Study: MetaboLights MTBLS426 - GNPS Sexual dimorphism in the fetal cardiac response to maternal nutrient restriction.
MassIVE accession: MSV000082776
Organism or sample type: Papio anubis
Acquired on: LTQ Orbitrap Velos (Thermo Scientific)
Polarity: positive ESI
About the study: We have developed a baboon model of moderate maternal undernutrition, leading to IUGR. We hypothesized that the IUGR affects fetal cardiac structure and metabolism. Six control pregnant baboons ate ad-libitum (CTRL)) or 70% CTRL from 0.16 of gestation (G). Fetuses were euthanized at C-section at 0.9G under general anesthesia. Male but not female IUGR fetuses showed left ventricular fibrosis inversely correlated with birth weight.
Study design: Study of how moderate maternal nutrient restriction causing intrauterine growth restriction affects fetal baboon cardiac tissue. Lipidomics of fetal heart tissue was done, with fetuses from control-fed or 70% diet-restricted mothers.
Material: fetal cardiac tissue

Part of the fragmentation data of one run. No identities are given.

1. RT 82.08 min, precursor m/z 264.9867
[
181.0240 (2.58)
207.0029 (6.61)
221.9924 (9.26)
222.9767 (100.00)
223.9781 (72.07)
224.9788 (29.00)
247.2414 (2.68)
247.9725 (3.28)
264.9866 (70.70)
]

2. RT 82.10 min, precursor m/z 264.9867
[
95.0615 (6.52)
123.1090 (3.37)
131.9089 (12.96)
133.1729 (49.73)
134.0463 (6.18)
135.1058 (3.00)
151.1867 (5.44)
165.0136 (3.89)
168.2141 (6.83)
173.0877 (4.17)
179.0902 (10.12)
181.0384 (8.82)
182.1959 (3.84)
183.1738 (3.28)
189.1966 (3.37)
193.1633 (4.39)
201.1791 (5.60)
205.1371 (6.10)
206.9997 (14.22)
211.0283 (3.25)
219.1785 (16.97)
221.1013 (9.00)
223.1001 (12.23)
224.0563 (7.80)
229.1246 (10.82)
237.1469 (4.36)
246.1985 (8.66)
247.2094 (100.00)
]

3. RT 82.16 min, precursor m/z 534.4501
[
214.0294 (6.08)
263.2516 (5.60)
272.2404 (6.30)
314.2883 (7.08)
323.1806 (4.93)
324.3773 (5.32)
329.3203 (7.14)
343.3513 (10.13)
362.8429 (9.02)
385.1550 (7.53)
419.3553 (4.82)
449.3799 (15.42)
452.2876 (5.96)
458.4647 (5.04)
473.4015 (11.19)
474.4931 (13.93)
475.3890 (7.47)
476.3737 (26.78)
477.4344 (22.77)
490.3442 (18.82)
491.1080 (8.23)
492.2688 (8.28)
498.6935 (19.32)
499.5130 (7.51)
506.4533 (5.67)
516.4523 (100.00)
517.5027 (50.24)
526.1236 (29.88)
]

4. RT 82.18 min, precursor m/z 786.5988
[
184.0376 (100.00)
645.6990 (3.22)
726.7839 (4.29)
727.7057 (4.33)
743.7859 (4.77)
768.0829 (2.63)
768.9230 (7.86)
]

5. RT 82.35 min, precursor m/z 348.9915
[
95.0852 (100.00)
109.1008 (49.38)
112.0755 (96.92)
138.0006 (64.41)
139.1044 (32.02)
155.8359 (40.65)
216.9478 (43.07)
243.8360 (38.93)
292.1621 (40.18)
331.2451 (46.81)
339.3370 (39.19)
]

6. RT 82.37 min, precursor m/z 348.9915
[
85.0412 (8.06)
89.0149 (13.87)
107.1186 (13.01)
122.9712 (5.58)
125.1049 (5.47)
135.1012 (22.50)
137.9770 (16.65)
153.1122 (23.79)
177.1061 (7.07)
195.2349 (12.96)
196.9546 (8.07)
203.1695 (9.81)
205.2396 (11.76)
207.1755 (6.51)
220.8557 (4.77)
229.2515 (5.28)
245.2194 (13.06)
267.1821 (9.84)
277.3275 (11.05)
285.2770 (6.84)
287.2143 (12.01)
289.1708 (47.88)
291.3152 (31.54)
305.3370 (20.03)
307.2110 (7.35)
330.6675 (30.15)
331.3806 (100.00)
332.3725 (21.22)
]

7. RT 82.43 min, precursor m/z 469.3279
[
111.0123 (4.97)
125.1303 (3.25)
129.0252 (4.65)
184.9173 (5.90)
309.1838 (3.18)
320.3138 (3.25)
322.2984 (3.70)
329.2296 (100.00)
330.2946 (15.64)
337.3060 (6.45)
351.2845 (6.26)
364.4214 (3.40)
381.3944 (3.25)
397.3612 (3.15)
408.4504 (12.55)
409.3349 (48.06)
410.3145 (18.88)
411.2645 (22.18)
412.3022 (3.40)
427.4680 (9.44)
433.4319 (4.76)
437.6653 (4.99)
440.0637 (9.72)
441.7505 (4.51)
451.4633 (47.00)
452.4431 (80.79)
460.4818 (10.02)
461.1286 (8.60)
]

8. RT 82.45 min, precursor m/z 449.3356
[
85.0668 (5.30)
99.0989 (11.80)
141.1215 (29.59)
142.1634 (21.51)
179.1083 (7.61)
183.1483 (4.25)
193.2029 (3.78)
205.1677 (3.61)
288.0954 (4.61)
289.3115 (17.91)
290.2949 (27.39)
291.1227 (30.22)
308.2560 (20.19)
309.2364 (12.60)
364.0977 (4.50)
365.4279 (5.47)
367.3737 (5.15)
369.4414 (4.45)
387.3301 (5.36)
389.2958 (15.56)
391.3581 (44.60)
407.2730 (5.89)
408.4082 (5.26)
413.4719 (11.98)
431.4121 (100.00)
432.3875 (17.94)
433.3784 (4.27)
440.8450 (6.99)
]

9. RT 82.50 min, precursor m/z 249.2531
[
118.1174 (26.78)
132.0925 (100.00)
161.1389 (3.02)
176.1199 (2.75)
189.0088 (2.70)
207.1511 (2.35)
221.1635 (2.44)
231.2036 (11.53)
]

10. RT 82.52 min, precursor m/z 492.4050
[
123.0370 (12.40)
221.2020 (9.59)
239.0117 (10.55)
259.1949 (12.57)
270.3373 (85.50)
292.2643 (14.25)
296.3024 (8.19)
310.2671 (9.64)
320.0977 (9.46)
355.4145 (11.29)
374.0440 (10.46)
407.2856 (18.23)
410.4305 (17.71)
414.4442 (12.88)
418.2488 (12.50)
430.7632 (41.75)
432.2576 (50.05)
433.4501 (25.27)
434.3662 (77.25)
446.2157 (16.96)
447.4478 (53.86)
448.2401 (9.75)
449.4066 (24.24)
450.2984 (17.36)
458.4205 (12.38)
475.5077 (100.00)
476.6956 (16.71)
483.7324 (32.25)
]

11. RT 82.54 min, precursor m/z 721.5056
[
184.0160 (35.01)
223.0122 (12.33)
283.3306 (11.53)
397.8292 (16.78)
451.5366 (12.48)
523.4083 (11.65)
533.4574 (29.00)
575.7953 (11.97)
580.6007 (11.05)
589.4322 (13.90)
595.5691 (24.19)
597.6431 (100.00)
598.6150 (34.33)
617.8081 (13.92)
623.6777 (14.21)
636.4932 (18.91)
647.6728 (13.05)
658.6660 (10.99)
661.3902 (34.59)
662.5596 (24.72)
663.4676 (39.45)
677.4415 (14.51)
685.7425 (22.99)
702.7917 (23.61)
703.8265 (97.85)
704.8173 (14.97)
705.6572 (39.14)
712.6118 (17.94)
]

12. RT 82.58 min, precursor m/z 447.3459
[
85.0188 (28.03)
99.0292 (24.39)
141.0195 (95.65)
148.9403 (10.19)
166.9795 (2.17)
289.0612 (100.00)
307.1507 (43.16)
429.4530 (3.35)
431.1987 (2.57)
]

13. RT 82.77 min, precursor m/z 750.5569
[
184.0405 (2.49)
359.2548 (2.52)
361.3342 (22.67)
364.2997 (22.97)
387.3377 (13.18)
390.2645 (100.00)
391.0146 (4.17)
392.4510 (14.01)
446.5040 (2.17)
468.3748 (3.02)
478.7488 (3.19)
479.5660 (4.18)
592.2673 (2.51)
609.6313 (17.61)
618.4240 (2.27)
626.7399 (32.98)
627.7114 (2.60)
652.7173 (2.21)
662.6729 (3.65)
663.6824 (7.14)
666.5128 (2.98)
691.5372 (5.63)
692.3962 (7.69)
707.5322 (9.41)
715.6918 (3.50)
732.2746 (4.71)
732.8864 (21.28)
733.9924 (4.94)
]

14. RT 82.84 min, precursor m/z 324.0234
[
151.9487 (4.71)
168.0153 (12.63)
173.0666 (11.68)
179.0027 (14.33)
179.9061 (14.15)
195.2514 (2.52)
213.1830 (2.41)
223.2581 (3.23)
227.2513 (2.85)
238.1239 (2.62)
239.0174 (3.11)
253.1959 (4.21)
259.2501 (5.03)
260.2515 (3.12)
262.8430 (7.98)
264.1676 (41.65)
265.0503 (23.74)
266.0021 (7.09)
267.1408 (6.00)
269.2595 (2.60)
277.3117 (10.53)
278.3410 (4.03)
279.0305 (5.40)
287.2624 (5.73)
288.2672 (10.03)
306.1385 (100.00)
307.2872 (20.48)
314.8278 (7.90)
]

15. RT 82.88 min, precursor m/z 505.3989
[
179.0612 (5.30)
193.1479 (4.11)
197.2124 (5.07)
255.1865 (6.43)
322.1953 (4.24)
337.3336 (4.82)
347.2078 (5.60)
377.2811 (4.42)
386.3020 (4.96)
420.3097 (4.64)
421.2532 (5.83)
429.3567 (4.93)
431.1004 (7.06)
433.2652 (6.35)
439.5161 (6.53)
442.6560 (10.72)
444.4147 (7.11)
445.2517 (37.16)
446.2661 (6.41)
447.4200 (26.73)
463.1296 (6.08)
470.6569 (4.20)
477.7196 (4.69)
487.4086 (100.00)
488.4189 (17.57)
489.1411 (4.30)
496.5531 (19.73)
497.3949 (7.03)
]

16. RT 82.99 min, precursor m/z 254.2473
[
86.0490 (17.86)
100.0452 (14.59)
127.1641 (8.14)
134.1155 (3.98)
137.1590 (2.04)
140.1021 (2.06)
152.0845 (6.18)
154.2027 (2.97)
157.0900 (2.51)
180.0706 (3.73)
182.1320 (5.08)
194.0707 (23.77)
195.1923 (3.74)
197.1049 (2.37)
208.1610 (17.04)
209.7680 (4.93)
212.0345 (32.64)
213.0087 (10.96)
218.1809 (9.34)
219.2668 (3.02)
226.2340 (14.62)
236.0959 (100.00)
237.2421 (19.23)
]

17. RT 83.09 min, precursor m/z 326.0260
[
123.1562 (4.66)
135.0659 (5.54)
139.0270 (7.71)
164.9655 (7.19)
172.0734 (8.77)
182.1776 (4.71)
193.1687 (5.71)
199.9534 (9.53)
214.1319 (14.84)
235.2375 (10.03)
240.7852 (13.64)
248.1965 (10.37)
251.1586 (25.24)
264.1805 (24.82)
266.0859 (100.00)
267.0226 (52.93)
268.2549 (8.15)
271.2109 (7.00)
278.7816 (6.23)
280.1727 (13.59)
282.3092 (16.67)
283.3307 (13.15)
284.0670 (9.00)
291.3411 (26.83)
297.3345 (5.67)
307.3127 (45.14)
308.2464 (97.75)
309.2437 (17.00)
]

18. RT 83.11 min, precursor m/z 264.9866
[
181.0236 (3.33)
207.0030 (6.58)
221.9927 (9.45)
222.9766 (100.00)
223.9780 (75.63)
224.9787 (28.42)
247.2415 (2.65)
247.9723 (3.31)
264.9866 (70.26)
]

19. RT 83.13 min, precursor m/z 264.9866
[
95.1292 (3.95)
97.1260 (4.40)
111.0861 (5.79)
112.9779 (4.54)
122.1000 (5.99)
132.0864 (16.38)
133.0816 (31.18)
133.9727 (5.32)
151.1721 (10.93)
155.0117 (3.47)
163.1189 (6.47)
167.2148 (6.16)
172.0582 (4.05)
174.0258 (3.41)
177.0232 (8.16)
181.0140 (10.98)
191.1194 (16.26)
194.2080 (5.63)
201.0241 (5.17)
205.1244 (5.75)
205.9697 (9.24)
209.0532 (3.91)
219.2331 (5.17)
223.1783 (8.78)
229.2486 (16.17)
237.1825 (3.33)
247.1676 (100.00)
248.2592 (6.12)
]

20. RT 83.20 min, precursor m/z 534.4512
[
174.0798 (6.21)
197.1238 (6.99)
264.2939 (6.74)
269.1251 (6.54)
279.1697 (7.79)
288.9391 (6.20)
312.3824 (7.73)
333.3260 (6.33)
362.3514 (7.01)
366.4458 (6.99)
371.1498 (9.72)
403.4450 (6.80)
423.4133 (7.09)
446.3278 (8.03)
449.2507 (11.49)
458.4943 (10.47)
470.6917 (6.98)
474.0287 (32.32)
475.2303 (25.15)
476.2620 (29.66)
477.2249 (14.69)
490.4762 (11.43)
492.4326 (7.37)
505.3438 (6.60)
516.4869 (100.00)
517.5025 (40.11)
518.3262 (8.81)
525.2896 (7.95)
]

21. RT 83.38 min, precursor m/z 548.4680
[
305.2209 (19.12)
306.1521 (15.98)
326.3384 (22.73)
377.2127 (7.19)
398.3616 (6.90)
404.3692 (6.45)
415.1060 (9.21)
418.4537 (11.32)
436.4664 (8.72)
460.9631 (10.74)
463.3803 (25.78)
474.4557 (15.03)
475.5177 (78.61)
476.3088 (6.57)
481.0876 (8.07)
487.5881 (7.26)
488.4150 (23.19)
489.4393 (23.16)
490.3831 (32.20)
491.5549 (16.71)
503.5298 (11.91)
504.9345 (11.22)
513.4336 (9.70)
519.1384 (15.55)
528.2259 (7.73)
530.5960 (100.00)
531.4690 (38.28)
540.2601 (71.73)
]

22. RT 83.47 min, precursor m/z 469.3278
[
143.0912 (3.27)
171.0351 (6.13)
184.0696 (3.10)
213.0844 (2.96)
279.1794 (3.31)
301.2752 (4.46)
325.1903 (3.31)
329.2895 (100.00)
330.3854 (10.87)
384.1765 (3.07)
385.2694 (7.58)
388.2134 (3.33)
390.2708 (4.98)
395.3640 (3.85)
408.4379 (6.88)
409.3630 (39.88)
410.3151 (20.74)
411.2690 (10.72)
413.4681 (3.12)
423.8361 (5.20)
425.5092 (3.19)
427.4912 (3.80)
430.4393 (3.55)
433.4204 (7.70)
450.6726 (7.18)
451.4927 (56.46)
452.5149 (42.67)
460.7393 (8.57)
]

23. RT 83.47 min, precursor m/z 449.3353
[
138.0005 (60.68)
149.0234 (55.08)
150.0262 (43.75)
164.1601 (20.96)
179.0264 (100.00)
194.1380 (28.94)
260.2381 (23.60)
418.0226 (26.65)
]

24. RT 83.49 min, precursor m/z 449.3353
[
99.0895 (14.66)
100.1088 (5.82)
137.9143 (4.80)
141.0653 (38.48)
142.1350 (33.08)
179.1580 (7.09)
263.0760 (3.97)
290.2246 (36.60)
291.2841 (38.96)
307.2670 (4.98)
308.3333 (16.78)
309.2926 (13.06)
331.1150 (7.03)
346.2008 (3.92)
364.7963 (3.77)
373.4419 (5.74)
375.2933 (4.65)
386.8821 (3.54)
388.3197 (4.98)
389.2354 (26.71)
391.1328 (43.36)
393.4431 (5.42)
396.2582 (3.83)
407.2778 (3.78)
413.4652 (11.38)
431.4827 (100.00)
432.3607 (10.39)
433.3127 (10.31)
]

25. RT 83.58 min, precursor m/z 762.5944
[
184.0385 (100.00)
185.0541 (12.92)
186.1050 (7.39)
341.2065 (3.21)
378.4523 (6.90)
431.2358 (3.31)
451.3456 (2.57)
479.5860 (4.05)
524.4697 (2.84)
563.0587 (2.22)
577.8470 (5.00)
587.6984 (5.58)
621.8011 (4.86)
638.8422 (3.83)
639.7934 (4.59)
663.3995 (3.78)
675.6121 (2.41)
677.5557 (5.99)
687.7083 (2.17)
701.8010 (3.11)
702.6575 (5.02)
703.5403 (4.17)
704.9089 (5.26)
719.6285 (9.64)
727.0564 (2.25)
727.8868 (4.64)
744.9578 (29.49)
745.8510 (19.25)
]

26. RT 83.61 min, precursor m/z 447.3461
[
85.0388 (24.54)
99.0588 (21.34)
141.0726 (86.18)
149.0217 (9.56)
287.8829 (3.83)
289.1624 (100.00)
307.2203 (35.35)
389.1887 (2.09)
429.4757 (3.73)
430.9807 (3.44)
]

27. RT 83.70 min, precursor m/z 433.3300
[
85.0743 (68.60)
99.1232 (14.73)
127.1550 (89.70)
141.1570 (86.08)
148.9650 (36.40)
179.1076 (7.48)
208.9685 (7.07)
211.2067 (9.41)
257.2626 (6.78)
261.1373 (8.87)
269.1204 (6.16)
271.2524 (7.64)
275.2425 (94.48)
289.2444 (90.09)
293.3156 (48.12)
307.3260 (48.02)
320.9966 (61.91)
322.9572 (18.55)
373.3543 (19.86)
374.2523 (6.38)
375.2936 (32.69)
379.4304 (6.10)
381.2491 (11.02)
397.3702 (7.50)
398.4271 (6.18)
401.8670 (6.90)
415.4778 (100.00)
416.3604 (67.58)
]

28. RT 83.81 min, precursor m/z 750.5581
[
184.0921 (6.32)
307.2379 (3.52)
361.3615 (23.71)
364.3539 (31.84)
390.3602 (100.00)
392.4394 (9.93)
444.2100 (3.26)
446.3305 (3.11)
463.5664 (3.96)
483.5693 (3.01)
507.6097 (3.63)
526.5271 (3.36)
567.1121 (3.24)
609.6710 (6.74)
626.6281 (51.56)
632.9043 (4.21)
662.1115 (3.85)
662.9276 (4.12)
663.6108 (5.08)
666.2084 (4.08)
691.0249 (5.09)
693.5112 (3.19)
696.8051 (4.42)
706.9007 (5.02)
707.6968 (10.11)
732.7737 (43.51)
733.5929 (7.52)
741.9651 (3.69)
]

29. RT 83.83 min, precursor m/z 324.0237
[
138.0004 (2.45)
222.9765 (44.56)
264.0029 (38.18)
264.9868 (100.00)
268.1703 (2.34)
]

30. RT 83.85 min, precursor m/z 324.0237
[
82.9912 (5.83)
113.9847 (5.87)
125.0810 (6.15)
136.0220 (16.31)
152.9759 (9.72)
179.1400 (13.71)
180.1026 (6.65)
192.1714 (9.64)
210.1989 (15.11)
227.1577 (10.13)
235.2531 (6.91)
238.1651 (13.43)
252.1924 (14.20)
263.2727 (15.26)
264.0636 (82.71)
265.2824 (33.62)
266.2940 (33.37)
268.2659 (12.19)
278.2846 (9.34)
282.2092 (41.92)
282.9543 (5.79)
287.3280 (21.14)
289.0465 (12.63)
293.1667 (8.89)
295.1283 (11.63)
296.2057 (11.72)
305.3647 (57.32)
306.3498 (100.00)
]

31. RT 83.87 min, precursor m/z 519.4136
[
137.0733 (4.72)
195.1257 (3.93)
227.2259 (3.95)
281.2527 (5.95)
287.3531 (3.10)
328.1591 (3.29)
339.3336 (6.32)
349.6557 (5.84)
355.3073 (5.93)
389.3793 (7.19)
405.4804 (5.35)
427.3397 (3.77)
437.3427 (6.18)
448.2876 (4.40)
456.2798 (3.43)
457.5214 (3.57)
459.4453 (28.93)
461.3993 (22.01)
462.1978 (3.25)
473.4893 (6.77)
475.4555 (5.08)
477.3185 (8.65)
494.2035 (5.52)
500.5829 (7.93)
501.5721 (100.00)
502.4273 (10.47)
505.3701 (4.38)
511.0781 (17.55)
]

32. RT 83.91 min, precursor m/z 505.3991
[
178.2032 (3.32)
179.1331 (7.56)
221.0974 (3.06)
263.2816 (3.10)
284.2307 (3.22)
303.2078 (4.20)
319.2582 (6.71)
323.3420 (3.20)
333.2988 (5.02)
360.3942 (5.10)
365.4292 (4.54)
373.2304 (5.13)
419.6823 (3.97)
420.3868 (3.00)
421.4048 (3.05)
423.2985 (5.56)
427.4210 (4.77)
428.2344 (3.40)
431.3936 (8.13)
445.2885 (28.47)
446.4030 (4.46)
447.4037 (28.05)
459.5169 (4.51)
463.4359 (13.79)
477.3136 (7.17)
487.4627 (100.00)
488.5143 (21.36)
497.3386 (38.33)
]

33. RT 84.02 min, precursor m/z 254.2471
[
86.0392 (18.77)
100.0883 (50.10)
123.0144 (4.40)
124.0385 (3.67)
124.8433 (6.18)
136.0475 (8.65)
137.9924 (4.79)
152.1124 (5.21)
154.1456 (8.25)
164.1673 (16.55)
168.1254 (6.26)
171.9269 (11.75)
179.0679 (8.89)
182.9883 (19.63)
187.0892 (11.38)
191.2183 (3.52)
193.0801 (10.88)
194.1264 (37.06)
195.1780 (20.41)
196.0663 (5.59)
208.2298 (22.02)
209.1614 (6.48)
211.1286 (7.56)
212.2157 (32.74)
219.0974 (19.78)
226.0901 (8.17)
236.2485 (100.00)
237.1562 (54.83)
]

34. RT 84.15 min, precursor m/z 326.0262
[
137.0847 (10.05)
153.1859 (13.33)
171.1862 (8.24)
187.1425 (11.71)
197.1744 (17.22)
198.1866 (12.43)
200.2316 (8.37)
226.1115 (10.19)
228.0049 (19.98)
237.1961 (21.17)
238.1739 (8.49)
242.2286 (12.27)
250.2397 (24.68)
257.0363 (13.87)
265.1452 (21.00)
266.0871 (84.91)
267.3222 (42.33)
268.2122 (29.25)
280.2836 (13.75)
281.2882 (20.01)
283.2643 (27.12)
284.2224 (23.63)
285.1801 (8.15)
291.3282 (24.88)
294.2130 (9.40)
307.3387 (61.67)
308.3330 (100.00)
309.1953 (38.31)
]

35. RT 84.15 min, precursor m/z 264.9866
[
181.0236 (2.21)
207.0030 (7.08)
221.9923 (7.79)
222.9766 (100.00)
223.9780 (71.44)
224.9788 (29.08)
247.9713 (3.27)
264.9866 (72.22)
]

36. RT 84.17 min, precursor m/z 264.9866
[
111.1102 (5.69)
121.0847 (4.30)
125.1174 (4.42)
127.1286 (8.83)
132.1104 (12.12)
133.1524 (27.44)
134.1609 (3.77)
134.9968 (4.20)
145.1871 (4.75)
146.1487 (4.19)
149.0805 (2.99)
153.1301 (5.45)
155.1974 (2.95)
163.2014 (8.04)
167.1317 (9.88)
169.0154 (3.16)
177.1747 (3.85)
181.1172 (14.67)
191.1819 (3.25)
205.1488 (11.81)
207.1357 (9.31)
221.1651 (9.89)
222.0262 (11.05)
223.2435 (5.31)
229.2314 (8.42)
230.2242 (2.84)
247.2005 (100.00)
248.0158 (8.95)
]

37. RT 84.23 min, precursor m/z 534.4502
[
250.1306 (20.01)
311.3647 (18.07)
312.3520 (18.91)
334.8211 (19.34)
336.1684 (18.87)
347.1746 (17.99)
351.3474 (18.23)
367.1855 (24.21)
426.3512 (22.91)
439.4067 (18.08)
447.5395 (23.39)
449.4015 (32.98)
452.4917 (24.66)
453.3079 (33.08)
455.2864 (20.17)
461.4667 (17.66)
472.5033 (20.59)
474.1753 (40.41)
475.4162 (43.90)
476.3288 (53.56)
487.5655 (22.63)
490.5165 (23.19)
491.5438 (21.84)
492.9148 (19.41)
496.5614 (18.12)
498.5123 (66.16)
517.6183 (100.00)
525.2276 (17.50)
]

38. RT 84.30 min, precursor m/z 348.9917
[
97.0462 (71.03)
115.8447 (100.00)
179.0293 (99.03)
204.2623 (73.21)
266.2417 (96.95)
319.3513 (78.87)
]

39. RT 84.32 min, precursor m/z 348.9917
[
86.1135 (5.50)
93.0197 (9.47)
99.1176 (6.98)
107.0680 (5.65)
149.1152 (6.94)
155.1716 (15.16)
159.1064 (5.27)
165.0850 (7.11)
187.1963 (13.92)
195.2322 (9.66)
215.2667 (5.18)
221.2812 (10.05)
231.2817 (6.58)
236.2435 (26.10)
247.3074 (8.72)
249.2408 (12.99)
278.3404 (7.28)
289.3392 (59.72)
290.2774 (11.16)
291.1696 (44.12)
305.3681 (13.98)
308.2281 (28.49)
311.2194 (9.12)
313.3421 (10.27)
324.1533 (15.92)
331.4012 (100.00)
332.4008 (15.56)
334.3063 (9.78)
]

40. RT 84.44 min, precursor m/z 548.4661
[
305.1880 (13.70)
306.2095 (12.98)
311.2986 (7.03)
324.0749 (7.55)
344.3812 (11.15)
347.3691 (8.47)
348.2926 (7.34)
367.2513 (6.09)
416.3729 (8.86)
419.6637 (12.45)
436.4181 (7.57)
448.7427 (12.30)
459.3489 (7.95)
463.2597 (11.40)
464.5113 (6.06)
467.2744 (6.17)
471.4301 (7.42)
475.5216 (100.00)
489.8728 (7.98)
490.5456 (16.26)
492.5703 (6.14)
498.8541 (7.51)
506.4528 (6.36)
512.4464 (10.30)
513.5336 (6.74)
530.5675 (67.48)
531.4905 (63.04)
540.0609 (26.95)
]

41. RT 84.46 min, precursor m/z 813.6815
[
184.0648 (100.00)
184.8754 (4.26)
463.4126 (2.42)
509.3571 (3.12)
528.3926 (3.09)
529.3048 (2.98)
531.6537 (2.51)
545.6118 (2.94)
567.6361 (2.24)
571.6253 (2.49)
606.7866 (2.12)
630.4257 (4.75)
673.7130 (5.88)
683.7011 (2.76)
690.3114 (2.19)
728.5763 (3.61)
729.5445 (2.81)
739.8531 (2.12)
750.9501 (2.04)
753.7253 (7.91)
754.8188 (8.54)
755.7552 (13.26)
756.8840 (3.78)
770.5571 (2.11)
771.6201 (10.16)
795.8701 (40.65)
796.9152 (5.73)
]

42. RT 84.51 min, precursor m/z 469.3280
[
161.1010 (2.49)
171.0040 (3.71)
185.0172 (5.97)
213.1549 (6.08)
223.2134 (3.76)
227.2141 (4.20)
241.1819 (3.23)
265.2162 (2.28)
281.3223 (2.38)
297.3440 (3.74)
307.2959 (2.42)
316.1455 (4.08)
325.3606 (2.83)
329.3097 (100.00)
330.3113 (8.32)
337.0845 (4.48)
367.4058 (3.95)
381.3327 (5.69)
395.1560 (7.11)
409.3358 (23.75)
410.3805 (8.51)
411.4358 (7.17)
427.4017 (7.34)
433.4428 (4.61)
451.5160 (65.43)
452.4734 (76.45)
453.5490 (5.26)
460.9292 (2.52)
]

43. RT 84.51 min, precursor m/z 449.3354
[
134.0117 (38.75)
138.0006 (100.00)
149.0239 (88.08)
150.0269 (90.36)
162.0002 (65.34)
179.0259 (97.34)
222.8352 (43.00)
]

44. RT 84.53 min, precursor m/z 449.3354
[
83.0434 (3.67)
85.1135 (12.79)
86.1185 (4.90)
99.1044 (7.65)
141.0950 (27.47)
142.1362 (12.60)
143.1676 (6.60)
179.0378 (11.76)
203.1996 (3.62)
277.2937 (3.76)
290.3261 (29.17)
291.2687 (25.39)
308.1671 (12.44)
309.2613 (13.12)
313.3309 (4.11)
364.4122 (3.38)
365.4496 (4.52)
386.1748 (4.32)
387.4105 (7.96)
389.2707 (34.77)
391.3045 (30.27)
404.1745 (4.88)
405.4655 (5.87)
413.4234 (5.00)
414.3552 (4.27)
431.4822 (100.00)
432.4008 (8.39)
440.2104 (4.56)
]

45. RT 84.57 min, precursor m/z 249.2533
[
118.0927 (31.54)
122.8982 (2.40)
132.0785 (100.00)
231.1997 (10.20)
]

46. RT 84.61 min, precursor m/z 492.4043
[
169.1453 (8.99)
188.0778 (6.05)
192.2063 (5.65)
239.2631 (11.34)
240.0976 (6.71)
265.2628 (7.97)
270.2384 (51.90)
292.2797 (7.57)
306.2467 (7.12)
317.2121 (5.29)
322.3140 (5.63)
357.2403 (6.77)
374.3403 (4.95)
377.1904 (7.13)
392.8526 (7.44)
407.4115 (5.31)
411.3084 (10.11)
431.4189 (18.03)
432.3672 (41.33)
433.3511 (10.26)
434.3073 (50.10)
435.2830 (11.27)
442.4478 (14.78)
447.5490 (23.67)
449.1745 (9.01)
474.5366 (100.00)
475.4703 (30.52)
484.1247 (32.45)
]

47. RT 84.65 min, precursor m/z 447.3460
[
83.0419 (2.42)
85.0522 (25.29)
99.0669 (21.50)
141.0687 (81.79)
148.9285 (9.77)
289.1100 (100.00)
307.1895 (40.28)
429.4423 (3.61)
431.2101 (2.15)
]

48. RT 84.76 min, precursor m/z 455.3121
[
181.1890 (10.64)
213.1867 (10.48)
223.1536 (6.40)
233.1591 (10.24)
251.1739 (6.96)
254.1794 (6.65)
255.2500 (6.63)
268.0266 (7.50)
274.3164 (7.47)
283.2698 (13.21)
311.3401 (7.39)
315.2512 (14.81)
323.3831 (7.00)
329.3595 (10.34)
338.1765 (11.80)
345.2501 (7.45)
349.2643 (7.08)
355.3869 (12.96)
371.3464 (10.37)
395.3581 (41.36)
397.4196 (13.18)
399.3712 (9.51)
413.4227 (13.68)
419.4233 (11.47)
423.4877 (14.22)
437.4034 (100.00)
438.4790 (65.58)
446.9602 (9.05)
]

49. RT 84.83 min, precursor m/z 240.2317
[
114.0911 (4.24)
127.9607 (3.31)
133.1396 (6.14)
134.0964 (5.70)
141.1152 (3.14)
152.0887 (16.99)
153.0808 (2.35)
154.1705 (7.10)
155.2029 (7.29)
164.1230 (3.02)
179.0161 (13.33)
180.2067 (31.91)
181.1156 (79.79)
181.9697 (100.00)
182.9678 (5.29)
193.0177 (11.37)
194.1646 (31.69)
198.2103 (9.98)
199.1705 (8.64)
209.1132 (12.94)
210.2663 (11.72)
222.2315 (75.24)
223.1483 (43.80)
]

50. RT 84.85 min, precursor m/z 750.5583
[
283.0722 (4.22)
361.3130 (44.95)
364.3324 (38.57)
365.3354 (5.66)
386.3168 (5.36)
387.3873 (20.17)
390.3846 (100.00)
392.4623 (15.16)
398.2551 (4.96)
439.2953 (4.99)
479.5535 (4.92)
507.5721 (7.89)
609.7563 (17.03)
626.7672 (64.36)
627.8380 (7.32)
665.2036 (8.98)
666.6064 (6.82)
673.5131 (4.58)
676.6615 (5.22)
686.9446 (8.41)
690.7675 (11.58)
691.7173 (6.96)
707.6670 (13.54)
715.7154 (7.67)
717.6162 (5.30)
732.7825 (33.59)
733.7746 (14.56)
741.3672 (6.20)
]

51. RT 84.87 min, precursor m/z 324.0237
[
222.9767 (43.55)
264.0031 (40.41)
264.9870 (100.00)
]
